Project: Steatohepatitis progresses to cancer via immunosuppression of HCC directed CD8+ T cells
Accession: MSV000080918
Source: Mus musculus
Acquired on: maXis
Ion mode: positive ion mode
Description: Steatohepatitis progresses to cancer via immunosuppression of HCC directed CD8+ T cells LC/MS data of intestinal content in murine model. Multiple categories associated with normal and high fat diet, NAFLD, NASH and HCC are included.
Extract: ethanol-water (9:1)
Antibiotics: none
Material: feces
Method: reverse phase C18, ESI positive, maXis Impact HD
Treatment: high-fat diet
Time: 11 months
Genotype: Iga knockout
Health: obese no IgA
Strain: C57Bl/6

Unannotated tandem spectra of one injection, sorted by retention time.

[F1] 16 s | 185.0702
84.0782	38
84.9591	25
116.8868	31
125.0230	100
140.0056	28
144.0697	30
149.9843	27
161.0251	31
167.0229	45
185.0671	94

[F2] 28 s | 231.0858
86.0938	12
88.0381	9
130.0842	10
132.1001	9
141.1067	8
152.0396	8
152.0679	9
186.1187	11
219.1082	7
231.0849	100

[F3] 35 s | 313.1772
86.0951	7
123.0431	9
132.1011	37
136.0755	37
147.0451	8
165.0555	27
182.0826	100
183.0860	11
250.1083	6
296.1146	9

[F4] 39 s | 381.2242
126.0565	18
137.0461	9
138.0551	37
144.0644	15
168.0662	14
186.0757	32
204.0882	100
205.0945	9
250.1285	40
251.1360	8

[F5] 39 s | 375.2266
84.0781	7
86.0954	8
130.0879	14
132.1003	24
147.1148	16
173.1292	8
175.1186	13
201.1248	34
260.1978	8
375.2275	100

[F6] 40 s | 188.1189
84.0797	51
86.0931	42
88.0368	22
129.1039	29
130.0863	100
142.1221	48
147.1139	96
158.1021	36
165.1201	25
188.1204	55

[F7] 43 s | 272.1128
84.0868	5
116.0712	5
121.0677	5
138.0418	5
147.1116	6
175.1282	7
231.2434	5
255.1397	10
263.1422	7
272.1135	100

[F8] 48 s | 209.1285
84.0432	38
86.0952	51
132.1035	12
143.1184	10
150.0514	11
175.1188	72
182.1275	9
197.1294	20
200.1211	100
209.1261	18

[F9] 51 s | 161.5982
116.0727	12
120.0277	7
120.0794	100
129.0549	6
132.0725	7
134.9916	12
146.0854	7
147.0693	8
153.0515	6
153.0853	18

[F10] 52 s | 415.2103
126.0544	20
137.0470	9
138.0553	34
144.0678	14
166.0876	9
168.0668	22
186.0777	32
187.1095	12
204.0886	100
250.1303	59

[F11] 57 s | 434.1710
127.0472	5
137.0462	100
138.0489	5
142.0848	5
166.0892	14
187.1134	5
269.0874	13
272.1107	18
432.2423	10
432.2814	10

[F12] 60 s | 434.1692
137.0464	100
152.0568	5
166.0906	4
189.0886	4
269.0916	18
270.0922	4
272.1123	12
432.2104	6
432.2353	6
432.2818	9

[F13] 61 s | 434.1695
120.0815	4
137.0461	100
138.0520	5
152.0566	11
187.1030	3
269.0871	11
272.1122	13
432.2155	7
432.2585	8
434.1676	22

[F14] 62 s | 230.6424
84.0792	100
101.1085	67
136.0802	93
147.1122	65
172.1118	45
180.1364	67
187.1466	58
201.0864	55
218.1502	50
229.1292	83

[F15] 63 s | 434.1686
84.0811	3
86.0946	4
137.0460	100
138.0493	4
173.0951	3
189.1218	3
219.1341	4
269.0904	19
272.1123	3
432.2485	8

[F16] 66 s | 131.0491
84.9549	5
86.0955	24
103.0543	82
104.0577	4
131.0494	100

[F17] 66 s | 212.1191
84.0427	29
84.9572	27
119.0715	20
120.0782	100
130.0865	42
147.1114	79
186.0913	20
197.1120	20
203.1105	83
204.1277	37

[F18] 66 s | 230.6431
129.1017	27
132.1042	100
142.1236	31
143.1181	23
147.1119	31
157.1349	21
162.9692	20
187.1441	51
201.1189	29
202.1261	25

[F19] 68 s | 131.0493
84.9575	3
85.0259	6
86.0952	45
94.0633	5
99.9166	3
103.0534	100
126.0285	5
128.0179	5
131.0506	27

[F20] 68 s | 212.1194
84.0443	18
84.0778	14
85.0869	17
120.0829	45
129.1025	27
130.0866	31
147.1137	67
183.1096	15
203.1098	100
212.1167	54

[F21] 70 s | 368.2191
120.0827	6
132.1029	27
157.1355	6
166.0901	12
203.1401	100
204.1445	9
217.0823	6
236.1115	6
366.1661	7
366.2072	8

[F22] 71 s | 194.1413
84.0767	13
86.0939	29
129.1025	31
147.1138	15
148.9921	14
169.9939	14
173.9880	13
175.1166	19
186.1128	14
194.1392	100

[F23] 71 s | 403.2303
86.1005	18
116.0725	19
120.0804	14
166.0903	17
201.1297	21
203.1345	21
219.1352	14
288.2011	27
288.2281	17
403.2326	100

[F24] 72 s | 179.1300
84.0800	87
86.0931	100
119.0493	46
130.0832	59
133.0613	61
160.9659	51
162.0747	91
170.0605	60
175.1213	44
179.1291	51

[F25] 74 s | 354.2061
120.0823	38
136.0733	18
143.1181	39
166.0867	29
172.0744	18
188.0714	100
189.1258	95
209.1407	16
237.1328	22
293.1776	16

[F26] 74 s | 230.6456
86.0947	51
132.1008	100
143.1206	36
147.1165	69
178.1071	39
187.1124	38
187.1461	96
213.1256	37
215.1382	61
222.1230	32

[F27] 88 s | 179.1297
86.0953	100
87.0960	12
98.9736	21
116.9861	21
129.1020	18
147.1143	17
167.0120	12
170.0662	26
175.1174	17
179.1292	52

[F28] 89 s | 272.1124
84.0432	8
84.0804	14
86.0970	19
127.0882	14
130.0881	15
175.1202	15
199.7897	8
215.1364	14
266.1371	10
272.1129	100

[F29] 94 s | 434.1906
127.0863	5
137.0492	4
169.1000	8
201.0726	5
257.1939	4
272.1147	5
323.1548	5
416.1735	4
432.2266	5
434.1892	100

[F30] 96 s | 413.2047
126.0559	12
138.0552	11
144.0671	9
187.1098	100
188.1120	12
199.1087	23
204.0885	38
227.1015	14
250.1335	19
413.2073	63

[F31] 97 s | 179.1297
84.0795	11
86.0948	76
110.0665	6
116.0691	7
129.1035	24
130.0838	11
147.1136	25
158.1250	5
175.1195	13
179.1304	100

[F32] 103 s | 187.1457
84.0797	15
86.0954	100
87.0982	9
112.1135	3
129.1024	18
130.0862	27
140.0688	8
147.1131	47
170.0628	3
187.1461	80

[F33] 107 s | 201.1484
86.0954	100
87.0984	5
116.0702	6
129.1023	5
158.0938	8
173.1270	4
175.1196	30
185.1064	4
199.1814	6
201.1488	52

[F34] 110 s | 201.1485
86.0953	100
87.0983	7
116.0701	5
130.0982	3
156.1118	4
158.0927	6
175.1197	44
176.1227	6
199.1823	3
201.1488	61

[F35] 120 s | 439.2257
110.0712	10
143.1179	19
171.1138	26
215.1400	15
227.1051	7
354.1735	100
354.6756	34
356.1472	7
389.6925	7
439.2263	22

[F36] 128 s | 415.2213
86.0952	43
129.1021	17
136.0759	22
187.1086	64
201.1243	20
229.1223	20
229.1564	100
299.1728	16
413.2423	15
415.2244	54

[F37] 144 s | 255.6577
84.0449	28
86.0952	100
110.0717	52
120.0797	13
132.1018	16
147.1107	13
178.1340	12
223.1567	72
224.1403	68
251.1499	48

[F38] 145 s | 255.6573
86.0954	100
110.0705	34
120.0805	25
129.1048	18
147.1142	15
175.1183	25
199.1809	19
223.1541	15
224.1403	35
227.1731	19

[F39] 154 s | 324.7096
86.0953	100
120.0809	54
129.1021	22
130.0866	11
147.1135	16
199.1813	73
204.1355	43
227.1765	30
275.1720	24
324.7105	36

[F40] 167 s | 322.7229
86.0953	36
143.1183	100
144.1209	8
147.1130	16
164.0722	11
171.1140	36
182.0825	18
187.1443	9
260.1952	9
322.7245	18

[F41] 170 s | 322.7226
86.0951	34
130.0860	7
143.1177	100
147.1134	16
164.0709	15
171.1141	38
182.0820	39
187.1460	7
260.1971	9
322.7211	7

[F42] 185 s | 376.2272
86.0953	28
104.0526	14
120.0812	35
172.1173	24
217.1381	100
229.1556	46
245.1345	75
245.1862	15
246.1364	14
376.2275	100

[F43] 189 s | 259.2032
86.0958	29
97.0638	6
146.1195	24
147.1243	8
160.1334	73
161.1368	12
185.1676	11
194.1147	6
213.1630	11
259.2042	100

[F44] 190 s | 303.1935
117.0679	13
124.0788	15
140.0726	15
180.1065	30
189.1263	13
239.1432	12
274.8279	13
287.1295	15
301.2037	13
303.1961	100

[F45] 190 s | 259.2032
86.0950	33
135.0234	5
146.1158	6
147.1213	7
160.1333	87
173.1440	6
185.1438	6
214.1631	6
249.1147	6
259.2039	100

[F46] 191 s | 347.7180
86.0954	100
110.0720	31
120.0805	23
126.0572	17
132.1021	58
159.0935	21
178.1370	16
223.1573	41
251.1496	55
282.1768	24

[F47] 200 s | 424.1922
86.0946	7
120.0820	10
121.0872	6
124.0771	11
180.1028	100
181.1073	11
303.1724	78
304.1775	12
422.2985	10
424.1885	8

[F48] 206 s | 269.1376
84.0798	8
86.0956	7
120.0813	9
152.9630	7
158.0985	10
159.0961	7
190.1249	7
223.1356	12
250.7190	11
269.1382	100

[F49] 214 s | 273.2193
84.0448	14
86.0951	100
160.1353	76
193.0979	14
200.1899	23
237.1599	27
238.1656	17
249.1213	18
269.1938	19
273.2214	79

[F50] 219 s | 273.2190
86.0949	88
130.0645	7
160.1331	94
161.1385	27
187.0682	8
199.1135	7
199.1769	8
227.1794	7
261.1476	11
273.2214	100

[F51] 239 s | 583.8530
86.0946	100
120.0813	85
129.1036	48
136.0759	51
171.1508	38
199.1441	45
201.1212	46
312.2289	65
581.3580	62
583.8550	88

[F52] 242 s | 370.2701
120.0795	46
124.0785	37
193.1210	58
239.1821	61
240.1803	35
299.2018	50
335.2200	62
351.2257	42
353.2559	57
370.2650	100

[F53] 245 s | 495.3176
86.0946	6
184.0741	18
184.1346	6
190.0896	16
199.1806	5
213.1251	100
214.1280	10
304.1621	20
312.1912	10
495.3167	7

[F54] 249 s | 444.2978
123.0792	5
135.0800	4
155.1063	4
253.1104	7
265.1827	5
430.2310	5
433.2583	4
442.2515	5
442.3030	6
444.2994	100

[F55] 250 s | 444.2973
123.0793	8
131.0844	9
188.0776	8
223.1708	11
253.1144	8
255.1762	8
346.2708	7
442.2321	9
442.2750	11
444.2964	100

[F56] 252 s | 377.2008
135.0802	33
145.0990	31
179.1450	60
181.1240	50
209.1158	68
227.1270	67
277.2180	100
295.2260	34
339.1811	50
375.2530	31

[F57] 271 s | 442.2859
132.0774	26
353.2208	24
353.2494	100
354.2490	31
369.2348	31
371.2563	70
372.2616	31
389.2622	27
390.2688	24
442.2827	96

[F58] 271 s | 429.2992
86.0953	71
118.0881	59
145.0999	58
162.1093	62
177.1226	60
201.1234	58
313.2416	59
414.2698	58
427.2382	100
427.2814	100

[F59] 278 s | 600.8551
86.0947	65
159.0883	32
201.1261	39
229.1515	49
244.0969	37
278.1554	41
547.3206	37
598.3102	46
599.3480	88
600.8554	100

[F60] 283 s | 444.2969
160.1310	22
182.1175	28
275.1631	41
371.2551	30
389.2658	42
408.2773	20
427.2937	49
429.3046	29
442.2266	30
444.2950	100

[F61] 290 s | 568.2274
393.2127	27
411.2242	35
412.2239	9
429.2332	30
447.2421	27
509.1895	12
527.2006	63
528.2038	19
545.2100	100
546.2153	18

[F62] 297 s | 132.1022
86.0966	100
87.0862	3
132.1042	80

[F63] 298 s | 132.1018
86.0952	68
87.0971	11
113.9623	8
119.0190	4
132.1013	100

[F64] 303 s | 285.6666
206.1153	55
215.1230	60
224.1239	89
233.1321	100
242.1366	66
251.1421	49
254.1486	32
260.1460	72
263.1527	81
272.1561	44

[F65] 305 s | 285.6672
206.1145	26
215.1224	82
224.1252	96
233.1322	100
242.1373	54
251.1433	18
260.1452	24
263.1487	16
272.1593	27
275.1667	21

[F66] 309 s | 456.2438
219.1385	8
344.2319	9
362.2340	100
363.2384	13
408.2360	17
410.2524	12
438.2350	12
439.2350	8
454.2412	9
456.2447	63

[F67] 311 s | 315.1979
172.1327	6
189.1279	8
195.1179	21
251.1811	38
252.1852	8
269.1555	8
269.1911	100
270.1951	16
297.1871	7
315.1988	65

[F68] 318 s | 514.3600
103.0746	23
131.0703	100
132.0740	11
189.1155	21
247.1563	19
447.2998	14
497.3340	68
511.3141	8
512.3263	8
514.3599	78

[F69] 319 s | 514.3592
103.0748	21
131.0701	100
175.1348	8
189.1134	32
305.1950	10
447.2982	14
464.2826	20
497.3336	79
498.3365	11
514.3596	51

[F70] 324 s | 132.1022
86.0954	83
87.0978	3
113.9646	4
128.0594	4
132.1038	100

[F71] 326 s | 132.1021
86.0952	100
87.1004	6
132.1027	64

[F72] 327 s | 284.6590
158.1221	32
214.1092	68
223.1175	100
224.1233	79
232.1238	55
233.1290	83
253.1329	40
260.1479	32
262.1429	37
271.1486	36

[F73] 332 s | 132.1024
86.0954	100
132.1012	97

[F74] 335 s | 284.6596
214.1126	37
223.1191	68
232.1248	100
241.1289	94
250.1359	32
253.1411	41
262.1450	16
269.0763	10
271.1510	22
273.1459	12

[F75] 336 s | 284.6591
167.0354	13
214.1125	39
223.1189	100
224.1245	22
232.1227	46
241.1271	55
250.1319	14
253.1358	37
260.0779	12
271.1582	14

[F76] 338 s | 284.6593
93.0735	26
167.0276	25
206.1213	38
214.1140	42
218.1283	33
223.1171	100
250.1354	65
253.1386	75
262.1436	55
271.1491	43

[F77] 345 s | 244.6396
81.0677	7
153.0238	8
177.0898	7
206.1149	17
207.1186	7
215.1202	24
224.1276	66
233.1314	85
234.1379	7
242.1366	100

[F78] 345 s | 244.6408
105.0733	8
170.0811	7
203.0923	5
206.1140	19
224.1264	47
225.1267	9
233.1319	100
234.1306	5
242.1362	89
243.1395	17

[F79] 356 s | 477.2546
395.2303	9
413.2374	7
431.2456	25
432.2452	9
449.2591	100
450.2668	15
474.3786	17
475.3038	4
475.3872	10
477.2549	20

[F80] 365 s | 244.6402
147.0581	21
176.0952	25
196.0990	38
224.1264	35
232.1259	49
233.1355	100
234.1357	38
235.1362	25
241.1302	67
243.1378	30

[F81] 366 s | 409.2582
197.1379	12
211.1472	13
271.2267	12
353.2520	16
355.2673	13
371.2644	16
373.2786	25
389.2693	13
391.2841	18
409.2585	100

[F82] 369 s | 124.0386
115.9643	4
124.0397	100

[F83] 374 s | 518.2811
395.2268	28
396.2256	12
413.2376	55
414.2446	12
431.2463	66
449.2613	57
467.2643	26
477.2507	15
495.2632	100
496.2708	32

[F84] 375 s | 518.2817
395.2270	48
413.2402	65
414.2390	17
431.2514	66
432.2515	19
449.2587	61
450.2565	18
467.2710	59
495.2645	100
496.2639	29

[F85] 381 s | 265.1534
149.1310	40
163.1500	45
187.1478	69
213.0720	43
221.1003	48
223.1147	42
224.1225	73
239.0483	40
244.1213	100
245.1471	60

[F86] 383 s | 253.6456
143.0619	50
205.0570	38
210.8784	49
219.0508	38
224.1242	100
225.1122	49
227.1412	43
236.1369	40
242.1383	72
244.1308	75

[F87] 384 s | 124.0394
122.0221	5
124.0394	100

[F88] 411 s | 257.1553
170.0785	15
198.1170	12
216.1289	20
223.9589	11
225.1340	87
226.1399	15
234.1392	100
237.1379	22
246.1485	99
255.1495	14

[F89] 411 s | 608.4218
357.2799	79
358.2826	19
395.2270	18
413.2364	21
431.2465	26
432.2517	14
449.2583	47
450.2637	16
599.9146	13
608.4219	100

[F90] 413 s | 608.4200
357.2812	100
358.2804	26
395.2251	16
413.2404	20
414.2469	18
431.2469	50
447.2445	25
449.2558	47
514.3180	18
608.4247	85

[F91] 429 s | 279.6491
81.0666	25
86.0977	24
112.9899	16
136.9322	22
154.9408	20
177.1255	16
184.0744	19
216.9750	16
230.9475	16
240.1012	100

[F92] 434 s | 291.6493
88.0388	79
104.1071	67
123.0802	48
124.9983	100
136.9290	80
154.9386	58
162.9479	42
184.0755	94
192.0307	41
240.0970	97

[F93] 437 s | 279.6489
86.0970	28
104.1053	66
124.9978	45
136.9295	100
162.9489	41
167.0439	42
184.0764	94
198.9684	49
240.0945	50
271.1490	46

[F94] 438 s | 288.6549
125.0002	88
137.1314	72
180.9550	52
184.0704	94
185.0818	70
198.9703	52
228.9805	67
240.0993	100
256.0045	65
279.1309	72

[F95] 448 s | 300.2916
106.0412	3
123.1181	4
240.1016	6
246.1443	3
252.2669	4
270.2810	12
271.2831	8
282.2310	3
282.2835	24
300.2925	100

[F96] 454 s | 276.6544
81.0675	40
85.0988	31
130.0217	27
147.1193	33
162.9464	48
184.0757	100
209.1509	32
239.0009	29
255.9998	39
268.1605	39

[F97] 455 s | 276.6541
105.1167	34
109.1034	33
121.9549	33
130.9990	27
175.1544	26
181.1255	28
184.0726	100
226.0166	31
256.0074	32
268.1367	40

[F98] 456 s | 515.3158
86.0952	7
104.1063	54
146.9833	10
162.9482	4
184.0746	6
313.2748	19
459.2495	100
460.2525	17
478.3291	7
515.3159	69

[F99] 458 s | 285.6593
104.1072	55
167.0415	31
184.0737	69
192.9591	20
219.0875	19
228.9820	33
267.8794	26
268.1510	26
268.3021	100
277.1615	35

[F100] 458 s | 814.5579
104.1065	8
146.9822	3
184.0729	2
313.2747	4
459.2500	30
460.2534	8
518.3232	100
519.3260	30
520.3285	4

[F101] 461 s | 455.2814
97.1036	6
98.9832	25
155.0116	100
173.0232	29
229.0504	51
283.2629	8
313.2776	37
381.2349	9
437.2967	11
455.2785	53

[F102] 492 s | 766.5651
126.0214	36
127.0260	3
128.0183	3
184.0737	6
247.2414	2
265.2535	5
390.2679	100
391.2708	21
392.2684	4
441.2983	2

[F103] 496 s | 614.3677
122.0588	10
140.0705	14
158.0834	26
176.0922	19
341.3075	69
342.3077	16
542.3245	12
560.3376	44
561.3402	9
614.3660	100

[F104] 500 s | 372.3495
88.0746	7
280.3017	5
292.3038	7
298.3115	6
310.3122	52
311.3131	5
328.3253	52
329.3220	8
354.3419	9
372.3511	100

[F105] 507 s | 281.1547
118.9228	29
136.9327	52
154.9415	59
184.0756	100
192.9580	52
210.9674	48
216.9814	30
219.1439	26
228.9778	50
240.1023	24

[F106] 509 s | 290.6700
86.0958	41
145.0196	48
174.9900	55
184.0692	72
187.9302	50
247.1351	50
257.1321	98
258.0406	100
269.1323	41
280.7009	43

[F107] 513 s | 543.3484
86.0945	5
104.1069	40
105.1111	4
146.9826	8
341.3054	14
487.2814	100
488.2845	19
506.3671	4
541.3359	4
543.3477	34

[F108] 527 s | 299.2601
123.0410	12
123.1111	17
127.1129	11
141.1300	23
151.1125	15
153.1256	14
184.0767	12
253.2526	15
281.2758	14
299.2605	100

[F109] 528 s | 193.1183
97.0981	32
118.0619	36
130.9989	100
135.0433	67
135.1146	32
149.0106	73
149.0668	46
150.1061	59
160.1121	40
193.1192	68

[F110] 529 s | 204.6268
95.0684	7
95.0880	15
97.1013	11
98.1042	9
131.0014	52
137.1358	11
149.0125	83
167.0257	32
184.1159	30
193.1166	100

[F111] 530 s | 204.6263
83.0826	7
93.0696	12
100.9904	8
109.0993	9
131.0004	57
149.0122	51
150.0158	10
167.0245	17
184.1142	10
193.1193	100

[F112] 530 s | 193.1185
96.0867	21
118.9645	16
121.0950	17
131.0016	49
131.9996	20
135.0434	21
136.0491	18
137.1311	17
149.9337	18
193.1173	100

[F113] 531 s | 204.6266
95.0840	5
107.0882	8
112.9907	8
121.1023	6
131.0025	38
149.0134	50
167.0228	9
193.0902	5
193.1192	100
202.1275	7

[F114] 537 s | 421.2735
98.9821	7
155.0116	33
183.0427	100
217.0871	5
230.0988	6
321.2538	5
355.2721	5
400.2675	6
419.2816	9
419.3160	12

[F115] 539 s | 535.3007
86.0947	5
104.1055	29
124.9997	6
176.9936	14
184.0746	74
195.0051	17
341.3080	13
520.3753	6
532.3680	7
535.3030	100

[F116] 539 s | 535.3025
104.1065	30
125.0011	5
176.9944	9
184.0746	72
195.0045	25
341.3058	12
461.3046	5
532.3599	8
533.3528	7
535.3022	100

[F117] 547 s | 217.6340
81.0689	8
119.0876	6
131.0014	60
149.0137	40
167.0225	17
168.9854	6
197.1238	100
206.1274	58
206.1629	6
215.1268	6

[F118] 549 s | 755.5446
184.0742	12
377.2672	31
386.2607	21
386.7611	11
398.2597	13
398.7625	7
401.2677	100
402.2717	28
575.4000	13
575.8992	10
